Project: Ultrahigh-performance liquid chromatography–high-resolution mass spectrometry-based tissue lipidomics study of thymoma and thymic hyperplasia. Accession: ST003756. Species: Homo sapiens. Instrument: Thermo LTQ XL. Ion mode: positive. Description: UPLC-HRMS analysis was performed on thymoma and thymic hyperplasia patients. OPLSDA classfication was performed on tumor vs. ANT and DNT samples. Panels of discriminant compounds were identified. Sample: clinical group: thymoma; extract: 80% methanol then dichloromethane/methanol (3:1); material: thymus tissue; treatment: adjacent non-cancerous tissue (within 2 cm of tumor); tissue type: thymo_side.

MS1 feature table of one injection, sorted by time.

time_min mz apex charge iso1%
7.23 759.795 7.4e3 - -
7.23 1185.835 7.3e3 - -
7.23 758.195 6.8e3 - -
7.23 759.180 6.8e3 - -
7.23 759.776 6.6e3 - -
7.23 759.819 6.1e3 - -
7.23 758.134 6.0e3 - -
7.23 759.018 5.8e3 - -
7.23 761.118 5.0e3 - -
7.25 784.558 2.8e4 1 43
7.25 758.884 8.2e3 2 105
7.27 690.505 1.8e4 1 41
7.27 198.730 1.2e4 - -
7.27 759.697 8.5e3 - -
7.27 807.568 7.3e3 - -
7.27 759.049 5.7e3 - -
7.27 915.531 5.2e3 - -
7.28 785.612 1.3e4 - -
7.28 196.148 8.2e3 - -
7.28 794.904 6.1e3 - -
7.28 192.855 5.3e3 - -
7.30 196.854 1.6e4 - -
7.30 766.552 1.4e4 - -
7.30 785.623 1.4e4 - -
7.30 745.630 8.6e3 1 41
7.31 522.595 1.6e4 1 45
7.33 759.518 1.1e4 - -
7.33 806.564 1.1e4 - -
7.33 759.487 5.4e3 - -
7.35 784.654 1.4e4 1 32
7.35 740.497 6.8e3 - -
7.35 900.550 6.8e3 - -
7.35 842.623 5.6e3 - -
7.35 736.585 5.3e3 - -
7.36 792.586 3.1e4 1 46
7.36 784.549 2.1e4 - -
7.36 708.598 1.2e4 - -
7.36 705.619 1.1e4 - -
7.36 784.657 9.5e3 1 46
7.36 784.518 9.1e3 1 49
7.36 775.550 7.7e3 - -
7.38 705.561 1.1e4 - -
7.38 705.625 8.7e3 - -
7.39 727.570 5.4e3 - -
7.41 818.603 2.1e4 1 49
7.41 963.766 1.9e4 - -
7.41 854.572 1.2e4 - -
7.41 788.516 5.0e3 - -
7.43 793.554 1.1e4 - -
7.43 613.593 6.0e3 - -
7.43 706.618 5.7e3 - -
7.48 612.590 1.5e4 - -
7.48 705.571 1.4e4 - -
7.48 855.575 5.9e3 - -
7.48 100.075 4.9e3 - -
7.49 627.532 9.3e3 - -
7.51 792.550 2.2e4 - -
7.51 934.731 1.7e4 1 68
7.51 887.561 1.2e4 1 65
7.51 957.524 1.1e4 1 61
7.51 910.547 6.7e3 1 36
7.51 540.532 6.2e3 1 35
7.51 1021.806 5.8e3 - -
7.51 990.782 5.7e3 - -
7.51 744.550 5.2e3 - -
7.53 100.623 5.2e4 - -
7.53 932.619 5.1e4 1 50
7.53 932.715 2.9e4 1 60
7.53 930.602 1.0e4 1 46
7.53 860.613 9.0e3 1 69
7.53 100.734 8.9e3 - -
7.53 1022.819 8.6e3 1 79
7.53 810.678 7.9e3 1 65
7.53 994.788 7.0e3 1 58
7.53 864.637 6.9e3 - -
7.54 960.747 6.7e4 1 49
7.54 384.346 2.0e4 1 21
7.54 569.559 1.4e4 1 37
7.54 122.096 5.1e3 - -
7.56 524.502 4.4e4 1 30
7.56 909.542 1.2e4 - -
7.56 824.613 9.6e3 1 54
7.56 748.526 8.1e3 - -
7.56 1048.834 6.2e3 - -
7.61 986.762 3.3e4 1 56
7.61 766.572 3.2e4 1 45
7.61 958.730 1.9e4 1 73
7.61 494.564 1.7e4 1 31
7.61 808.662 1.3e4 - -
7.61 1020.802 7.0e3 - -
7.63 988.778 2.2e4 1 60
7.64 1049.837 5.8e3 - -
7.66 972.783 5.5e3 1 80
7.66 716.550 5.1e3 1 65
7.68 784.556 2.1e4 1 54
7.68 784.546 1.8e4 1 61
7.68 784.642 1.2e4 1 44
7.68 784.658 1.1e4 1 39
7.68 784.520 1.1e4 1 56
7.68 784.502 7.8e3 1 56
7.68 784.677 7.3e3 1 45
7.70 784.610 2.8e4 - -
7.70 784.622 2.3e4 1 34
7.70 784.538 1.5e4 1 48
7.70 785.623 1.1e4 - -
7.70 784.664 9.6e3 1 47
7.70 784.491 8.3e3 - -
7.70 780.632 8.1e3 - -
7.70 720.589 5.6e3 - -
7.70 900.551 5.2e3 1 46
7.71 784.632 1.0e4 1 53
7.71 784.513 7.5e3 1 57
7.71 809.666 7.3e3 - -
7.71 784.690 6.6e3 1 50
7.71 784.478 6.2e3 - -
7.73 762.527 5.6e4 1 31
7.73 196.855 9.3e3 - -
7.73 198.735 6.1e3 - -
7.75 785.612 9.2e3 - -
7.75 857.597 7.7e3 1 61
7.75 943.739 5.8e3 - -
7.80 970.767 1.4e4 1 72
7.80 966.794 8.5e3 1 66
7.80 710.569 8.2e3 1 48
7.80 942.735 7.4e3 - -
7.80 682.538 6.6e3 - -
7.80 132.138 5.6e3 - -
7.81 692.557 2.1e4 1 38
7.83 823.601 8.3e3 - -
7.85 554.512 5.0e3 - -
7.86 838.557 6.8e4 1 44
7.86 544.455 8.1e3 - -
7.86 992.808 5.5e3 - -
7.88 880.588 3.7e4 1 48
7.88 822.597 1.4e4 - -
7.90 103.130 1.4e4 - -
7.90 610.206 6.2e3 1 64
7.90 384.934 5.8e3 - -
7.90 936.747 5.2e3 - -
7.92 460.267 6.3e3 - -
7.92 610.152 5.9e3 - -
7.95 638.213 4.3e4 1 33
7.95 611.203 5.8e3 - -
7.95 611.161 5.0e3 - -
7.97 196.857 8.6e3 - -
7.97 800.613 8.5e3 1 57
7.98 184.180 1.7e4 - -
7.98 516.423 7.9e3 - -
7.98 768.555 7.6e3 - -
8.00 886.628 1.7e4 1 50
8.00 719.575 1.0e4 - -
8.00 302.305 9.3e3 - -
8.00 968.751 7.9e3 1 67
8.00 944.751 7.7e3 - -
8.02 139.122 3.2e4 - -
8.04 503.294 6.8e3 - -
8.05 157.133 9.7e3 - -
8.05 267.982 8.5e3 - -
8.05 614.186 5.7e3 - -
8.09 502.291 2.8e4 - -
8.09 964.778 9.9e3 - -
8.09 768.621 6.6e3 1 45
8.11 742.572 3.6e4 1 40
8.11 117.138 1.8e4 - -
8.11 358.367 1.6e4 - -
8.12 782.568 6.1e4 1 39
8.12 718.572 2.1e4 - -
8.12 660.638 1.4e4 1 40
8.12 747.598 9.0e3 1 44
8.16 429.404 6.1e4 1 17
8.16 130.158 1.3e4 - -
8.16 797.611 1.2e4 - -
8.16 833.598 1.1e4 - -
8.16 198.738 5.4e3 - -
8.18 810.520 5.4e3 1 57
8.18 794.573 4.9e3 - -
8.19 330.336 1.8e4 1 23
8.21 111.091 5.8e4 - -
8.21 875.530 5.8e3 1 45
8.23 145.169 5.2e4 - -
8.23 436.341 4.6e4 1 18
8.23 274.274 2.5e4 - -
8.23 522.522 1.3e4 - -
8.23 114.065 7.0e3 - -
8.24 790.548 3.5e4 1 16
8.24 530.345 1.2e4 1 35
8.26 594.580 5.1e4 1 29
8.26 798.598 1.5e4 - -
8.26 100.111 1.5e4 - -
8.26 156.149 6.5e3 - -
8.28 250.956 3.4e4 - -
8.28 125.107 1.6e4 - -
8.28 980.772 7.4e3 - -
8.30 978.757 9.6e3 - -
8.30 522.595 9.3e3 1 37
8.31 820.618 2.3e4 1 55
8.31 799.601 7.6e3 - -
8.31 182.165 7.3e3 - -
8.33 834.676 7.5e3 - -
8.35 768.553 6.4e4 1 37
8.35 116.106 1.8e4 - -
8.35 1006.788 8.9e3 - -
8.35 311.330 7.4e3 - -
8.35 1005.777 5.4e3 - -
8.37 268.300 2.8e4 1 15
8.37 604.579 2.0e4 1 38
8.37 813.606 1.6e4 1 17
8.37 167.154 5.3e3 - -
8.38 750.541 3.2e4 1 39
8.38 708.489 1.3e4 1 46
8.38 776.555 6.0e3 - -
8.38 269.283 5.0e3 - -
8.42 754.536 4.0e4 1 35
8.42 764.571 1.7e4 1 44
8.42 709.482 7.5e3 - -
8.42 551.306 5.6e3 - -
8.43 777.566 9.2e3 1 53
8.43 773.535 9.1e3 1 47
8.43 607.364 7.3e3 - -
8.43 775.551 6.9e3 - -
8.43 685.433 6.2e3 1 47
8.43 810.531 6.0e3 - -
8.43 221.060 5.7e3 - -
8.45 141.113 6.5e3 - -
8.47 906.604 4.8e4 1 45
8.47 708.456 8.1e3 - -
8.47 708.562 7.9e3 - -
8.47 807.613 6.7e3 1 48
8.47 194.060 5.3e3 - -
8.47 175.163 5.2e3 - -
8.48 582.507 1.9e4 1 36
8.48 607.372 6.9e3 1 54
8.50 732.552 4.7e4 1 39
8.50 686.570 3.7e4 1 36
8.50 116.143 3.2e4 - -
8.50 610.539 2.5e4 1 31
8.50 478.291 9.6e3 - -
8.50 167.012 7.3e3 - -
8.52 658.539 3.1e4 1 41
8.52 965.781 7.2e3 - -
8.52 708.463 6.2e3 - -
8.53 138.054 7.0e3 - -
8.53 946.768 6.7e3 - -
8.53 1004.772 5.9e3 - -
8.53 151.096 5.5e3 - -
8.55 719.604 1.6e4 1 44
8.57 141.138 1.7e4 - -
8.57 324.216 1.5e4 - -
8.57 104.106 1.4e4 - -
8.57 708.490 6.5e3 - -
8.57 159.149 6.2e3 - -
8.59 684.554 1.0e4 1 50
8.59 991.797 6.3e3 - -
8.60 712.585 1.2e4 1 58
8.60 143.154 1.0e4 - -
8.64 636.554 3.2e4 1 34
8.64 862.628 6.8e3 1 60
8.66 608.523 3.7e4 1 28
8.66 726.544 3.0e4 1 38
8.66 947.770 5.0e3 1 85
8.67 838.556 3.0e4 - -
8.67 1076.027 6.1e3 1 59
8.69 735.637 8.1e3 - -
8.71 520.507 3.1e4 1 34
8.71 918.521 4.9e3 - -
8.72 752.555 3.4e4 1 45
8.72 736.635 7.5e3 - -
8.74 746.057 1.2e4 - -
8.74 734.974 6.6e3 3 122
8.74 984.513 6.4e3 - -
8.74 736.524 5.6e3 - -
8.74 890.527 5.3e3 - -
8.74 736.725 5.0e3 - -
8.75 734.695 2.8e4 1 36
8.75 850.534 2.6e4 1 51
8.75 734.436 2.2e4 3 83
8.75 734.748 1.8e4 2 47
8.75 735.439 1.6e4 - -
8.75 735.384 1.0e4 2 54
8.75 734.921 8.5e3 3 98
8.75 734.162 6.0e3 - -
8.75 538.500 5.2e3 - -
8.77 815.559 5.7e4 1 27
8.77 737.593 1.9e4 1 53
8.77 700.527 1.9e4 1 47
8.77 734.962 1.0e4 3 78
8.77 733.568 9.8e3 - -
8.77 734.890 9.4e3 2 107
8.77 745.063 8.8e3 2 59
8.77 734.267 8.1e3 - -
8.77 734.993 7.3e3 3 146
8.77 752.569 7.1e3 - -
8.77 734.172 7.0e3 - -
8.77 734.249 6.9e3 - -
8.78 734.808 2.2e4 - -
8.78 196.856 2.1e4 - -
8.78 734.323 1.9e4 2 72
8.78 734.857 1.6e4 2 57
8.78 163.128 1.4e4 - -
8.78 183.895 1.4e4 - -
8.78 183.770 1.4e4 - -
8.78 734.335 1.2e4 2 103
8.78 734.305 1.1e4 1 74
8.78 163.239 1.1e4 - -
8.78 734.951 1.0e4 - -
8.78 734.824 1.0e4 2 105
8.78 734.944 1.0e4 - -
8.78 429.196 9.7e3 - -
8.78 734.851 9.5e3 2 85
8.78 618.040 6.9e3 - -
8.78 740.386 6.5e3 - -
8.78 734.153 6.0e3 - -
8.78 823.544 5.8e3 - -
8.78 737.178 5.2e3 - -
8.80 756.548 5.0e4 1 46
8.80 734.914 1.2e4 3 67
8.80 734.817 1.1e4 3 78
8.80 734.273 1.1e4 2 133
8.80 734.785 1.1e4 2 78
8.80 734.935 9.3e3 3 66
8.80 734.212 9.1e3 - -
8.80 734.980 8.0e3 3 103
8.80 735.088 7.7e3 3 141
8.80 126.054 6.4e3 - -
8.80 734.184 6.3e3 - -
8.80 735.192 5.3e3 - -
8.81 734.451 2.5e4 1 52
8.81 734.456 2.5e4 1 53
8.81 734.929 1.2e4 2 97
8.81 770.049 1.1e4 - -
8.81 734.364 1.1e4 3 209
8.81 734.223 1.0e4 - -
8.81 734.204 9.7e3 - -
8.81 1149.836 9.2e3 2 94
8.81 745.555 8.7e3 - -
8.81 796.617 8.4e3 - -
8.83 734.613 6.6e4 - -
8.83 734.525 6.5e4 1 42
8.83 734.649 5.1e4 1 27
8.83 734.468 4.2e4 1 52
8.83 734.493 4.1e4 1 45
8.83 734.480 3.9e4 1 54
8.83 734.680 3.3e4 1 31
8.83 183.645 3.2e4 2 15
8.83 735.652 2.1e4 1 22
8.83 734.801 1.7e4 2 53
8.83 734.258 1.3e4 1 46
8.83 734.284 1.3e4 2 97
8.83 734.873 1.2e4 3 72
8.83 735.342 1.2e4 3 153
8.83 198.738 1.2e4 - -
8.83 734.906 9.5e3 2 110
8.83 736.622 9.2e3 - -
8.83 822.539 8.9e3 - -
8.83 735.864 7.0e3 - -
8.83 122.125 6.6e3 - -
8.83 1136.324 6.1e3 2 123
8.83 182.904 5.1e3 - -
8.85 734.516 5.6e4 1 49
8.85 738.577 3.6e4 - -
8.85 734.657 3.4e4 1 53
8.85 734.733 1.9e4 1 42
8.85 794.555 1.8e4 - -
8.85 734.356 1.2e4 2 103
8.85 772.522 9.2e3 - -
8.85 520.507 8.5e3 - -
8.85 735.334 8.0e3 - -
8.85 759.069 7.7e3 - -
8.85 735.259 6.6e3 - -
8.85 734.118 5.9e3 - -
8.85 735.158 5.9e3 - -
8.85 196.775 5.5e3 - -
8.85 728.823 5.4e3 - -
8.86 734.639 5.9e4 1 38
8.86 734.688 2.9e4 - -
8.86 734.711 2.5e4 1 37
8.86 735.519 2.2e4 - -
8.86 734.897 1.1e4 2 95
8.86 801.566 1.0e4 - -
8.86 1162.843 6.2e3 - -
8.86 734.017 5.5e3 3 201
8.88 798.597 2.8e4 1 43
8.88 760.713 2.0e4 - -
8.88 273.493 1.8e4 - -
8.88 762.556 1.4e4 - -
8.88 186.854 1.4e4 - -
8.88 734.342 1.3e4 - -
8.88 429.188 1.0e4 - -
8.88 732.580 8.6e3 - -
8.88 731.554 6.4e3 - -
8.88 1148.849 5.5e3 2 157
8.88 1125.355 5.4e3 - -
8.89 731.633 2.1e4 - -
8.89 198.736 1.6e4 - -
8.89 731.643 1.1e4 - -
8.89 734.326 1.1e4 - -
8.89 730.538 1.1e4 - -
8.89 769.570 1.1e4 - -
8.89 186.982 5.8e3 - -
8.91 196.858 2.7e4 - -
